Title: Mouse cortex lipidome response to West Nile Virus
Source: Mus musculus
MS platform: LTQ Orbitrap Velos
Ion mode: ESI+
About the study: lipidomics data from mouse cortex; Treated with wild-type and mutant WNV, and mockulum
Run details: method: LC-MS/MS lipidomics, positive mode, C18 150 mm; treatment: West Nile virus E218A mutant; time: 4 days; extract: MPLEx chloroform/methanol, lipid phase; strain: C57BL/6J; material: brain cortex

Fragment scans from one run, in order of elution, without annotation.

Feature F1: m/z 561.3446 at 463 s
477.2430 | 100
544.2968 | 63
543.3467 | 60
514.4470 | 43
516.7105 | 21
476.0842 | 17
544.9505 | 16
345.3311 | 16
529.4498 | 14
542.2222 | 13

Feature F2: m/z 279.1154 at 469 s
261.2448 | 100
262.2146 | 63
243.2169 | 36
205.0636 | 18
244.2933 | 17
208.1235 | 16
220.9407 | 14
196.1621 | 13
209.2268 | 12
133.1554 | 10

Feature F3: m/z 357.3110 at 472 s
312.2475 | 100
294.3239 | 48
172.0521 | 41
339.2072 | 23
245.1714 | 16
212.1350 | 12
239.2227 | 7
292.3048 | 6
114.9826 | 6
227.1224 | 5

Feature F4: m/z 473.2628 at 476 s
361.1529 | 100
360.1463 | 68
233.0839 | 51
221.1126 | 41
132.8802 | 31
302.7056 | 31
346.8208 | 27
348.7086 | 27
98.0285 | 27
97.9691 | 24

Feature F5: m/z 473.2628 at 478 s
455.2026 | 100
456.1265 | 38
428.4132 | 16
413.4849 | 14
233.2036 | 13
415.1965 | 11
417.3026 | 9
427.3831 | 9
441.4762 | 9
410.3207 | 9

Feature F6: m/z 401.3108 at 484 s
383.3232 | 100
365.3300 | 22
201.2306 | 17
369.3265 | 16
384.0735 | 10
343.1588 | 9
356.1654 | 8
338.2439 | 8
257.1701 | 8
345.3398 | 7

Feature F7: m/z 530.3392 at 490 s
530.3378 | 100
221.0496 | 23
512.4653 | 5
485.4026 | 3
513.4667 | 3
222.0864 | 3
467.2875 | 2
521.2677 | 2
470.2399 | 1
292.2937 | 1

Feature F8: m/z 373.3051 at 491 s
310.2062 | 100
328.1731 | 87
210.0929 | 50
356.2395 | 50
290.0833 | 43
355.2386 | 41
116.0375 | 31
275.2123 | 26
292.3385 | 23
171.9691 | 20

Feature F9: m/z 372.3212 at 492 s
356.1406 | 100
327.1431 | 98
260.1220 | 63
354.2212 | 37
355.1876 | 34
259.1445 | 31
334.2435 | 30
309.2808 | 23
242.0927 | 16
129.0957 | 16

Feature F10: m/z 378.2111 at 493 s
360.2572 | 100
361.3072 | 73
251.0348 | 27
223.1837 | 20
292.9487 | 17
262.1018 | 16
295.1685 | 16
249.1232 | 15
346.3127 | 13
155.0862 | 12

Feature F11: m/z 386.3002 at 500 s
323.2013 | 100
341.2396 | 30
368.2641 | 25
276.1719 | 16
305.1970 | 12
241.1599 | 5
328.2706 | 5
350.2176 | 4
369.3542 | 4
292.2402 | 4

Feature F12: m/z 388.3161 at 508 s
343.1518 | 100
296.2030 | 68
278.1843 | 66
332.0991 | 13
325.2462 | 7
294.2744 | 6

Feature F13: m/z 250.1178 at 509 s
169.9866 | 100
232.1516 | 46
208.0778 | 13
233.1478 | 12
142.0139 | 10
169.1824 | 4

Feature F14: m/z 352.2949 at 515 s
334.1753 | 100
194.1150 | 15
316.1643 | 12
128.9531 | 8
238.1420 | 6
222.1098 | 6
270.2416 | 5
317.1461 | 5
205.0603 | 5

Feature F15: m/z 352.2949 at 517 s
334.1232 | 100
238.1768 | 24
306.8986 | 12
335.3123 | 10
294.3218 | 7
282.0341 | 7
194.1349 | 5

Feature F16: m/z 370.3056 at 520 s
334.2344 | 100
128.9532 | 33
195.0357 | 25
328.0803 | 23
220.1301 | 15
208.1298 | 7
234.1435 | 4
178.9515 | 4
138.0275 | 4

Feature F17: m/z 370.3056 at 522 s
325.1791 | 100
334.2778 | 64
352.2553 | 40
312.3512 | 23
307.2184 | 17
353.2794 | 15
328.1358 | 10
310.3018 | 9
327.0867 | 9
335.2841 | 8

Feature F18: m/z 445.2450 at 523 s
427.2096 | 100
429.1575 | 96
400.0532 | 24
360.1577 | 24
428.2671 | 21
387.0233 | 20
413.2957 | 19
289.1364 | 13
233.1321 | 9
307.1226 | 8

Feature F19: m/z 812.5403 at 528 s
725.5344 | 100
605.7047 | 83
207.9313 | 80
714.6747 | 72
627.5743 | 72
645.6702 | 6
548.4391 | 6
726.8046 | 5
528.2573 | 5
628.2268 | 5

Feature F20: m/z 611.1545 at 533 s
555.1066 | 100
356.0449 | 30
355.0371 | 17

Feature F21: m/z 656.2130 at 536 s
638.4096 | 100
611.4101 | 92
639.4205 | 83
593.5529 | 65
613.5620 | 50
371.2874 | 45
620.3485 | 41
570.6937 | 40
499.0803 | 34
571.4766 | 33

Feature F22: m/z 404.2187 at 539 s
321.1718 | 100
387.2180 | 47
206.0728 | 22
221.1107 | 8
265.2267 | 7
128.9536 | 7
170.0961 | 7
140.0262 | 6
370.1943 | 6
386.1455 | 5

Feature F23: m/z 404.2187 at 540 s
387.2285 | 100
386.2383 | 42
359.3604 | 30
321.2632 | 29
341.1271 | 22
402.2691 | 11
319.0295 | 9
263.1704 | 7
182.0938 | 7
372.3609 | 6

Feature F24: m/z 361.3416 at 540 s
344.1772 | 100
278.1297 | 89
359.2374 | 85
329.2282 | 71
263.2355 | 52
206.0725 | 48
280.2634 | 45
343.2680 | 38
95.0856 | 35
245.2253 | 32

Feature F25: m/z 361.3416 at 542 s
316.2051 | 100
343.2492 | 7
316.9281 | 5
329.2890 | 4

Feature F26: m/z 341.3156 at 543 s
323.1410 | 100
258.1080 | 52
285.2987 | 41
278.2798 | 17
254.2233 | 13
136.9933 | 11
165.0697 | 11
219.2672 | 10
299.0583 | 9
95.0694 | 9

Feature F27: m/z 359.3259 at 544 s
279.2309 | 100
128.9530 | 51
276.1146 | 41
261.2192 | 39
206.0713 | 37
296.2579 | 32
291.2438 | 21
342.1879 | 21
278.2467 | 20
156.1377 | 19

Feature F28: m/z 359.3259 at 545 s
314.2482 | 100
296.3280 | 36
342.2895 | 21
341.3145 | 16
315.0542 | 4

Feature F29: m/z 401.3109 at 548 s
383.2173 | 100
236.0691 | 24
365.3652 | 24
340.3004 | 19
195.1606 | 14
343.1754 | 14
301.2594 | 11
338.3151 | 11
356.4322 | 11
268.1270 | 11

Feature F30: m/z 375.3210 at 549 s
330.3040 | 100
172.1446 | 75
357.2110 | 30
155.0934 | 19
233.1205 | 11
292.3521 | 11
275.0603 | 11
315.1569 | 8
358.1365 | 7
329.3461 | 6

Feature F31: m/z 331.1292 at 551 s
274.9941 | 100
174.9451 | 67
231.0781 | 50
253.0215 | 18
227.0908 | 17
271.2284 | 9
83.0671 | 7
255.0665 | 7
313.0900 | 6
181.0329 | 5

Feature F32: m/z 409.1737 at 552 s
391.1873 | 100
392.2806 | 39
374.2480 | 17
364.3076 | 13
353.0190 | 7
349.0046 | 6
279.1468 | 6
373.2937 | 5
265.0896 | 5
363.2317 | 5

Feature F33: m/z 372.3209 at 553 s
336.2502 | 100
111.0441 | 99
129.0541 | 82
128.9527 | 73
196.0386 | 61
101.0592 | 53
356.0690 | 47
195.0347 | 45
338.0910 | 37
327.0782 | 37

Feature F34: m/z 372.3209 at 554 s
327.2526 | 100
356.1309 | 87
355.3917 | 44
260.2247 | 42
309.2473 | 36
354.2004 | 31
259.2052 | 25
242.2319 | 20
129.0929 | 13
295.3205 | 12

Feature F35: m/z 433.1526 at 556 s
377.0901 | 100
388.1925 | 82
320.9662 | 52
279.0769 | 38
335.1389 | 20
387.1870 | 16
244.9438 | 15
215.0540 | 12
222.9859 | 11
322.9584 | 7

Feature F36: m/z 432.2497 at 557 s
331.1299 | 100
387.1924 | 96

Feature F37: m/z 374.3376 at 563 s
374.3415 | 100
255.2318 | 21
357.1807 | 18
128.9530 | 16
291.1324 | 9
119.0851 | 9
282.2779 | 8
233.0832 | 6
221.1081 | 6
255.8194 | 5

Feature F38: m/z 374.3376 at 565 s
356.3068 | 100
357.2495 | 58
318.2190 | 45
329.0621 | 39
255.2214 | 29
311.2679 | 20
276.1382 | 17
320.3381 | 14
275.1291 | 13
313.0943 | 11

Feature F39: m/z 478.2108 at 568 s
461.1936 | 100
433.2054 | 88
337.3397 | 54
460.3022 | 44
469.6741 | 31
422.1441 | 16
459.3091 | 9
394.3861 | 9
434.1148 | 9
414.7022 | 8

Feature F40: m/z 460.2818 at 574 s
415.1521 | 100
405.1497 | 21
442.3212 | 15
443.2896 | 10
397.3022 | 8

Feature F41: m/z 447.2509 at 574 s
413.3033 | 100
430.3307 | 91
318.2419 | 33
412.3199 | 24
332.2578 | 22
170.1169 | 19
429.2306 | 16
395.2941 | 15
149.0230 | 10
391.1024 | 10

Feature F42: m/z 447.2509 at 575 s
430.3199 | 100
429.2430 | 33
141.0729 | 30
289.1729 | 29
431.0725 | 17
391.1971 | 13
307.1982 | 13
413.3518 | 10
412.4461 | 8
349.3419 | 5

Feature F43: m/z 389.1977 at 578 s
333.1349 | 100
389.1976 | 38
332.1330 | 32
277.0723 | 5

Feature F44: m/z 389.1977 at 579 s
333.1179 | 100
332.1870 | 31
344.2028 | 12
371.2926 | 7
331.1833 | 5
279.2559 | 4

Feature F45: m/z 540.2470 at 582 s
495.1897 | 100
439.1268 | 55
369.1814 | 35
313.1192 | 11

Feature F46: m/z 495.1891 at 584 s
439.1265 | 100
369.1814 | 98
495.1896 | 73
313.1192 | 52
181.0255 | 40
283.1091 | 17
195.0412 | 14
209.0564 | 10
127.0152 | 10
179.0470 | 9

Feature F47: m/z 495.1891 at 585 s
439.0901 | 100
477.5076 | 23
369.1537 | 17
437.2403 | 13
478.1930 | 13
449.2397 | 10
450.4392 | 4

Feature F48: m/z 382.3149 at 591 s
103.0670 | 100
175.0351 | 49
364.2538 | 31
337.2877 | 15
350.3674 | 7
365.2697 | 7
226.1577 | 5

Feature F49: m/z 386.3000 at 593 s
341.2391 | 100
368.2358 | 20
323.2377 | 20
369.1668 | 13
386.2982 | 12
350.2975 | 7
185.1409 | 6
293.2509 | 6

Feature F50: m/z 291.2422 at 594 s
291.2422 | 100
274.2864 | 29
273.2441 | 26
221.2368 | 8
159.0498 | 7
249.2189 | 7
235.1756 | 5
217.2281 | 4
206.0163 | 4
229.2099 | 4

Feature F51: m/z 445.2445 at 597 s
429.1715 | 100
427.3474 | 47
428.5167 | 25
400.3356 | 14
360.2614 | 14
399.4840 | 7
374.1612 | 6
341.0118 | 6
308.9363 | 5
274.3387 | 4

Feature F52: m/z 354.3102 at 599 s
103.0590 | 100
175.0526 | 83
337.2151 | 46
336.3445 | 8

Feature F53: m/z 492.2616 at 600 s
447.2049 | 100
353.1871 | 20
391.1427 | 12

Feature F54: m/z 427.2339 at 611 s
269.1262 | 100
287.1457 | 26
128.9946 | 15
409.2803 | 7
110.9937 | 4

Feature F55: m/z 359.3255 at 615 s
279.2314 | 100
296.2574 | 97
341.1761 | 96
318.2266 | 80
233.0832 | 63
128.9534 | 39
206.0723 | 35
342.2356 | 26
243.2095 | 22
261.2246 | 21

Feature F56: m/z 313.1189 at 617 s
257.1181 | 100
205.0428 | 81
296.2414 | 78
295.2679 | 75
175.0766 | 31
183.0097 | 30
239.1242 | 29
271.2123 | 25
201.1802 | 24
253.2433 | 16

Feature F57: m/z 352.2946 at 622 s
152.0678 | 100
335.2932 | 100
198.0405 | 75
254.1034 | 71
184.0247 | 66
170.0124 | 41
108.9052 | 34
243.0900 | 34
212.0574 | 33
95.0858 | 33

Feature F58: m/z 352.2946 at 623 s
335.2587 | 100
334.1759 | 47
251.1022 | 21
210.2687 | 17
324.1286 | 17
294.3387 | 14
289.0299 | 14
236.0739 | 14
306.2772 | 13
270.2820 | 13

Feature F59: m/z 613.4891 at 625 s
527.2117 | 100
509.1999 | 15
318.2270 | 15
358.0658 | 14
357.0663 | 13
577.4602 | 11
356.0660 | 9
124.9371 | 7
355.0715 | 6
128.9525 | 5

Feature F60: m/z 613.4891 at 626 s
527.2297 | 100
595.5104 | 53
356.9739 | 43
358.0183 | 41
596.3067 | 22
577.4528 | 22
356.0657 | 21
553.2213 | 12
568.4401 | 11
604.7513 | 10

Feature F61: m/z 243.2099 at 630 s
173.1884 | 100
187.1029 | 73
159.0926 | 39
201.1980 | 36
147.1720 | 35
161.0271 | 31
215.1560 | 29
131.1355 | 24
145.0374 | 22
119.1402 | 14

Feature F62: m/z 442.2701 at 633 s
357.1087 | 100
425.2384 | 94
397.3233 | 55
424.2286 | 37
283.1556 | 26
379.2927 | 23
342.2892 | 17
323.2648 | 16
359.1020 | 15
327.1788 | 14

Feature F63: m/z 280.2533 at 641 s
263.2000 | 100
245.1742 | 36
262.1913 | 10

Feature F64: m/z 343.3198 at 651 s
325.2126 | 100
326.2883 | 22
243.1128 | 17
298.2831 | 15
183.1103 | 10
167.0610 | 6
255.2021 | 5
202.2524 | 5
287.2001 | 5
129.0629 | 4

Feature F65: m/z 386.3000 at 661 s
341.1926 | 100
293.2482 | 15
368.2701 | 12
185.1676 | 5
323.3105 | 4

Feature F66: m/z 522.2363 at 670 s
449.1377 | 100
505.2278 | 95
504.3450 | 39
522.2294 | 16
466.2263 | 16
477.3973 | 15
459.4073 | 9
296.2964 | 7
201.1264 | 6
478.2756 | 6

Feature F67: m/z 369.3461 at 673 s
327.0772 | 100
369.3505 | 20
227.0462 | 11
328.0825 | 11
128.9533 | 7
313.1191 | 7
149.0454 | 4

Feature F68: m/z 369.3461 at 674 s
313.1745 | 100
327.1210 | 85
351.2653 | 65
280.1881 | 59
324.3765 | 53
352.2791 | 27
323.3292 | 25
227.0558 | 25
281.1048 | 23
296.2336 | 18

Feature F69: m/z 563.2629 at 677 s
546.3160 | 100
545.4509 | 89
518.5164 | 43
507.2591 | 41
502.5157 | 28
503.3407 | 28
544.7234 | 27
505.3486 | 27
479.1255 | 21
478.2010 | 19

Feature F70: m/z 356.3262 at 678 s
311.1211 | 100
338.2332 | 56
339.2382 | 43
268.9436 | 18
293.1541 | 11
270.9387 | 10
222.2830 | 9
309.2149 | 7
210.2120 | 6
312.0017 | 6

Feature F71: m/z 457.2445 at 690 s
439.3233 | 100
457.2489 | 47
412.2385 | 26
440.2295 | 15
156.1007 | 13
157.0557 | 9
399.3158 | 6
425.2818 | 6
251.1545 | 5
322.3460 | 5

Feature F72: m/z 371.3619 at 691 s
315.0981 | 100
259.1401 | 45
355.0108 | 26
241.1036 | 12
128.9642 | 10
147.0348 | 8
172.1064 | 7
353.2492 | 5

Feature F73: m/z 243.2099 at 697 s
173.0637 | 100
159.0553 | 37
187.1668 | 36
201.1172 | 31
145.1866 | 25
215.2279 | 22
161.1573 | 20
135.0961 | 20
147.1014 | 18
131.0958 | 16

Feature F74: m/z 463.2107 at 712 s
128.9534 | 100
164.9201 | 58
446.3617 | 34
201.1605 | 23
142.9458 | 19
116.1299 | 18
106.8606 | 17
401.9154 | 15
247.1292 | 14
316.2675 | 14

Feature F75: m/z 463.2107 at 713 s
446.2052 | 100
445.3860 | 61
343.2310 | 22
454.4600 | 19
365.1349 | 17
400.2792 | 16
321.2794 | 11
418.3573 | 9
407.1493 | 9
378.0532 | 7

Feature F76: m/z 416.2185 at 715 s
315.1346 | 100
371.1970 | 43
233.0833 | 11
234.0869 | 10
416.2176 | 6

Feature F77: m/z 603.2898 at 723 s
361.2180 | 100
269.1963 | 85
585.3930 | 68
287.2022 | 61
317.0739 | 32
441.2855 | 20
558.4406 | 16
343.2129 | 11
265.2179 | 11
556.3790 | 9

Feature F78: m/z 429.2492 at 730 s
98.9840 | 100
208.9526 | 50
359.0276 | 25
341.0166 | 14
318.9215 | 7
149.0444 | 7

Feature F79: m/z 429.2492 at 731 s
318.8699 | 100
340.9612 | 15
208.9364 | 12
411.1751 | 5

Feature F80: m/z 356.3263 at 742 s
311.2839 | 100
338.2709 | 70
339.2742 | 62
293.2057 | 50
318.1979 | 42
296.2028 | 27
268.3120 | 21
269.1651 | 16
299.3336 | 13
280.1609 | 11

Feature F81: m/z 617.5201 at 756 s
599.5549 | 100
581.5236 | 74
600.5478 | 35
320.2050 | 33
572.6269 | 9
582.5916 | 8
437.2263 | 7
608.5518 | 7
543.0954 | 5

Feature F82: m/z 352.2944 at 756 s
278.0887 | 100
277.0849 | 23
194.0683 | 21
193.0645 | 12
270.2440 | 7
260.0778 | 6
234.0651 | 5
335.2906 | 4

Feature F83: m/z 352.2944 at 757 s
278.1391 | 100
277.0968 | 19
335.2205 | 19
334.3428 | 16
296.2004 | 13
292.2426 | 5
280.0394 | 5

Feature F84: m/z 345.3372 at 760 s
282.2314 | 100
281.2883 | 27
327.2720 | 23
313.2772 | 9
280.3206 | 9
172.0427 | 4

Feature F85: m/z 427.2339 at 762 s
269.1649 | 100
342.2372 | 26
287.2258 | 25
128.9838 | 18
409.3706 | 5
111.0057 | 5

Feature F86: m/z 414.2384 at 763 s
396.3215 | 100
369.1292 | 62
336.1840 | 57
354.1399 | 44
352.2202 | 43
351.2889 | 28
313.0848 | 18
397.3831 | 16
395.4639 | 16
269.2912 | 12

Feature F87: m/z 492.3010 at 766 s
195.0175 | 100
447.2389 | 31
474.3320 | 21
369.2893 | 11
475.3524 | 9
385.0814 | 9
407.1721 | 6
393.1291 | 5
483.8896 | 5
184.0441 | 5

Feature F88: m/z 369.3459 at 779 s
327.0770 | 100
369.3464 | 24
310.2742 | 4

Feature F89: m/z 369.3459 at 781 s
296.2283 | 100
327.0802 | 51
324.2325 | 46
351.2015 | 42
313.0851 | 25
281.0291 | 8
295.2770 | 8
292.2205 | 8
323.2894 | 8
352.1620 | 7

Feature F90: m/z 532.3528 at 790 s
375.1709 | 100
431.2336 | 80
487.2959 | 28
532.3533 | 5

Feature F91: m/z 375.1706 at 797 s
319.1090 | 100
375.1715 | 54
263.0464 | 48

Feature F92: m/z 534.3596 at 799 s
377.1772 | 100
376.1742 | 74
433.2401 | 30
375.1719 | 18
432.2367 | 13
320.1117 | 12
321.1147 | 8
489.3012 | 4

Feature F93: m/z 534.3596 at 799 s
489.3208 | 100
488.4048 | 20
433.2483 | 17
432.3117 | 8

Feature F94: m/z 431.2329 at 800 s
375.1496 | 100
320.8680 | 30
318.8833 | 15

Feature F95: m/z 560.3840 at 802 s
516.3193 | 100
515.3704 | 30
322.0027 | 24
543.1448 | 22
552.4688 | 21
505.1963 | 21
518.3996 | 18
253.0139 | 17
363.0144 | 16
498.2787 | 15

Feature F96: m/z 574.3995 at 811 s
529.4318 | 100
487.3908 | 93
516.3788 | 60
389.3528 | 36
556.3561 | 34
557.2899 | 16
431.2305 | 11
511.4225 | 11
514.4379 | 7
279.2811 | 7

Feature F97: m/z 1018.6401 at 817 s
532.2630 | 100
531.2593 | 95
726.0736 | 8
733.4731 | 7
922.4979 | 7
509.2745 | 7
911.7551 | 7
495.7351 | 7
735.4528 | 7
112.1283 | 7

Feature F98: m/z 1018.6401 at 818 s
532.2657 | 100
531.2975 | 79
933.5204 | 15
958.4563 | 10
974.3599 | 6
754.5441 | 6
936.6021 | 6
932.3496 | 5
1000.9119 | 5
688.1840 | 5

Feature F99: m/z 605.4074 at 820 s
547.3616 | 100
265.2508 | 16
546.4622 | 12
587.4095 | 10
560.4732 | 9
545.7791 | 7
549.4557 | 6
267.3085 | 5

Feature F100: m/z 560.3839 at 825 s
515.3194 | 100
487.4345 | 30
541.5876 | 21
542.5345 | 14
213.1887 | 11
543.3068 | 10
414.3734 | 8
279.0033 | 7
464.9358 | 7
361.1838 | 6

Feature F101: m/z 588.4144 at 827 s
531.2975 | 100
570.5116 | 50
571.3458 | 47
543.3228 | 30
548.3591 | 18
525.3185 | 16
579.6448 | 14
553.2131 | 12
532.2878 | 12
529.4232 | 11

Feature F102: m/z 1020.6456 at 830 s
1003.2533 | 100
1002.1848 | 75
935.4485 | 63
533.3570 | 54
532.3506 | 54
976.7311 | 28
534.3203 | 22
930.3339 | 19
960.3789 | 19
716.4144 | 18

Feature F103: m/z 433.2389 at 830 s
98.9840 | 100
210.9494 | 28
208.9525 | 22
377.1769 | 9
320.9185 | 5
322.9157 | 4
212.9464 | 4
377.0890 | 4

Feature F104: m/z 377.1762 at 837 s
377.1771 | 100
321.1145 | 78
320.1117 | 26
265.0516 | 14
264.0492 | 11

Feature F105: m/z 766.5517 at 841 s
487.2714 | 100
749.5319 | 81
431.2215 | 20
651.6531 | 6
280.2723 | 5
748.4983 | 5
375.2159 | 4

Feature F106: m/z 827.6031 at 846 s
642.6952 | 100
531.2019 | 66
532.3064 | 63
742.1547 | 56
711.2361 | 54
683.0280 | 50
740.4943 | 50
729.4432 | 44
780.7789 | 43
671.3499 | 36

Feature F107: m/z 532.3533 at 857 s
376.1740 | 100
432.2368 | 94
375.1710 | 48
488.2995 | 36
431.2335 | 22

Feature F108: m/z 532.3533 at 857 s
488.2894 | 100
432.2153 | 20
487.4028 | 16
431.2169 | 6

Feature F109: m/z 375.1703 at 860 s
319.1088 | 100
375.1711 | 55
263.0462 | 46

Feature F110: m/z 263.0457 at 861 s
245.3113 | 100
189.2172 | 25
217.2662 | 21
164.9451 | 13
135.0077 | 12
205.1975 | 9
163.9670 | 9
133.0859 | 9
183.2351 | 9
125.1358 | 7

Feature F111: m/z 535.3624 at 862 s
378.1795 | 100
377.1770 | 96
434.2421 | 66
433.2397 | 41
376.1753 | 33
490.3056 | 21
432.2356 | 7
489.2984 | 6
321.1128 | 5
322.1144 | 4

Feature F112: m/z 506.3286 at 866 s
489.2547 | 100
383.2348 | 43
284.1475 | 13
146.9986 | 5
464.2151 | 5

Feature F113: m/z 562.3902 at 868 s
544.4437 | 100
545.5372 | 52
362.2290 | 50
520.7058 | 37
373.2669 | 29
552.7248 | 28
428.4513 | 24
294.2649 | 24
477.1931 | 21
217.2590 | 21

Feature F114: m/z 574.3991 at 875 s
389.2626 | 100
529.4581 | 97
556.3007 | 27
487.3651 | 18
403.2476 | 15
530.3314 | 6
538.6394 | 6
433.2829 | 6
511.3677 | 5
557.1550 | 4

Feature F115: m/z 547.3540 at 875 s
184.0728 | 100
186.0773 | 47
185.0766 | 43
187.0805 | 8
124.9996 | 5

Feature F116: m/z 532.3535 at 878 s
375.1710 | 100
431.2336 | 79
487.2960 | 27
532.3535 | 5
319.1086 | 4

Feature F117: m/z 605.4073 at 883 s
547.3491 | 100
544.1635 | 26
546.3038 | 24
265.1116 | 16
267.2278 | 11
587.4152 | 9
545.3332 | 9
549.4150 | 8
548.0087 | 8
221.0138 | 4

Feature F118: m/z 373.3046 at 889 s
159.0199 | 100
187.0957 | 100
216.0863 | 97
215.0826 | 90
217.0876 | 82
111.0433 | 68
160.0241 | 58
161.0240 | 51
109.1008 | 44
314.2762 | 37
